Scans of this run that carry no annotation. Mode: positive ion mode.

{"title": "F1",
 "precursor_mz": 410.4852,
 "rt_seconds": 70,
 "mz": [134.0938, 162.0638, 163.1210, 190.0578, 191.0884, 283.1552, 284.1682, 289.1172, 289.9952, 379.1736],
 "ab": [9, 35, 5, 57, 9, 100, 21, 17, 3, 3]}

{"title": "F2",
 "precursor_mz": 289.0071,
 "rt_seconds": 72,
 "mz": [100.0984, 119.0511, 126.9906, 134.0930, 141.0636, 142.1723, 160.0230, 187.0869, 197.0111, 200.1156, 202.0709, 203.1153, 225.1839, 230.0720, 243.0636, 253.1572, 258.0231, 258.2957, 260.1849, 261.1727, 269.0261, 270.1654, 271.1123],
 "ab": [6, 3, 4, 33, 4, 6, 5, 4, 4, 4, 11, 5, 3, 9, 4, 5, 5, 3, 4, 100, 10, 5, 19]}

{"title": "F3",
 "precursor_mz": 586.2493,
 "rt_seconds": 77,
 "mz": [293.0251, 322.0072, 339.9452, 340.9914, 357.9814, 359.0010, 386.0529, 416.9601, 418.0799, 419.0684, 436.0193, 437.0287, 453.0542, 454.0097, 455.0399, 456.0250, 471.0854, 472.0289, 473.0505, 474.0284, 532.0263, 533.0365, 548.9320, 550.0201, 551.0714, 567.1207, 568.0284, 569.0681],
 "ab": [8, 13, 21, 18, 7, 11, 3, 3, 13, 5, 65, 15, 8, 100, 34, 8, 5, 62, 33, 4, 19, 6, 4, 51, 13, 4, 40, 11]}

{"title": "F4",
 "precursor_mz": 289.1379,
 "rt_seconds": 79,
 "mz": [100.0909, 131.0533, 134.0876, 134.9874, 140.9860, 155.1465, 157.0578, 159.0950, 161.0208, 167.1160, 177.0372, 187.0573, 189.9444, 191.2280, 198.1319, 198.9966, 202.0581, 227.1073, 230.0702, 231.1216, 243.1056, 243.9908, 258.2000, 258.9593, 261.1442, 265.7095, 271.0813, 272.0948],
 "ab": [12, 4, 30, 4, 5, 5, 6, 6, 8, 6, 5, 7, 16, 5, 17, 6, 24, 13, 25, 5, 5, 6, 7, 5, 100, 4, 25, 6]}

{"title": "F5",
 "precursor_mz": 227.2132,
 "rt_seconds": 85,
 "mz": [105.1130, 109.1429, 121.0508, 131.1112, 145.1444, 147.0788, 149.1120, 150.9953, 163.1055, 165.0915, 167.1071, 173.0387, 181.1205, 183.0796, 191.0749, 192.0510, 209.0608, 210.1420],
 "ab": [3, 4, 5, 6, 5, 27, 13, 4, 8, 9, 7, 6, 3, 15, 49, 3, 100, 3]}

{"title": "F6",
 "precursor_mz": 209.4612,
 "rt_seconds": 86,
 "mz": [109.1487, 113.0043, 119.0917, 123.0387, 131.0813, 133.1079, 145.0739, 147.1272, 149.0676, 151.0963, 163.1109, 167.0428, 173.0706, 191.0646],
 "ab": [3, 4, 3, 3, 10, 3, 13, 4, 35, 4, 14, 10, 7, 100]}

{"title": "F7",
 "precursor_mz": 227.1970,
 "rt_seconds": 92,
 "mz": [105.1014, 109.1346, 131.1207, 133.0423, 145.1052, 147.1077, 149.0750, 151.1035, 163.1134, 165.0856, 167.0912, 173.0812, 181.1638, 183.0417, 191.0983, 209.0481, 210.0838],
 "ab": [4, 4, 5, 4, 3, 23, 15, 4, 7, 10, 9, 7, 3, 13, 58, 100, 3]}

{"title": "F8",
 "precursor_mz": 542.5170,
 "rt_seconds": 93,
 "mz": [454.1141, 455.0890, 456.1065, 480.1010, 481.0899, 482.0507, 497.0995, 498.0278, 498.6808, 499.0929, 500.1371, 506.0788, 507.0316, 522.9947, 524.0854, 525.0964, 526.0072],
 "ab": [22, 52, 8, 100, 45, 6, 7, 31, 7, 27, 4, 26, 12, 4, 100, 28, 4]}

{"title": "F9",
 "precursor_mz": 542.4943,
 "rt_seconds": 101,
 "mz": [298.0485, 397.0351, 442.8655, 453.0994, 454.0500, 455.0856, 456.1000, 458.0263, 479.0359, 480.0783, 481.0560, 482.0307, 497.0957, 498.0579, 499.0650, 499.3861, 500.1043, 500.6621, 505.0865, 506.0806, 507.0311, 508.0868, 523.0658, 524.0721, 525.1228, 526.0093],
 "ab": [3, 3, 4, 5, 26, 58, 6, 5, 4, 100, 45, 10, 15, 29, 31, 3, 8, 4, 4, 19, 10, 4, 7, 76, 36, 7]}

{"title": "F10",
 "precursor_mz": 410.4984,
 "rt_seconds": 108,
 "mz": [134.0982, 162.0845, 163.1033, 190.0778, 191.0812, 283.1488, 284.1140, 289.0760, 379.1553],
 "ab": [6, 33, 5, 69, 7, 100, 23, 22, 3]}

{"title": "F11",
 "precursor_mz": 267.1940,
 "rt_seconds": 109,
 "mz": [109.1449, 120.0845, 127.0127, 151.0843, 162.9385, 163.0863, 165.0268, 167.9907, 175.0338, 182.9943, 191.0045, 194.0532, 203.0501, 204.0846, 205.0540, 206.8967, 211.0874, 219.9249, 222.0361, 225.0529, 229.9620, 231.0511, 237.7501, 238.9284, 247.1880, 247.8361, 248.0409, 249.0057],
 "ab": [16, 7, 8, 10, 9, 8, 21, 9, 8, 14, 9, 11, 13, 7, 9, 12, 13, 20, 20, 13, 11, 14, 13, 7, 100, 9, 23, 51]}

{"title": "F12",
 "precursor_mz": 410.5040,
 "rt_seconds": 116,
 "mz": [134.1209, 162.0877, 190.0284, 191.0862, 283.1505, 284.1415, 289.0521],
 "ab": [9, 27, 60, 7, 100, 22, 25]}

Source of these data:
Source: Fungi
Mass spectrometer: amaZon X
Preparation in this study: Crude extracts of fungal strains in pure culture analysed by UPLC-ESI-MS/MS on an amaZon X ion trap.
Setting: root endosphere isolate
Material: crude extract of pure fungal culture
Method: UPLC-ESI-MS/MS, amaZon X
Title: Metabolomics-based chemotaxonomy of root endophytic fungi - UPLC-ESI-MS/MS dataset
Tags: Endophytes, Fungi
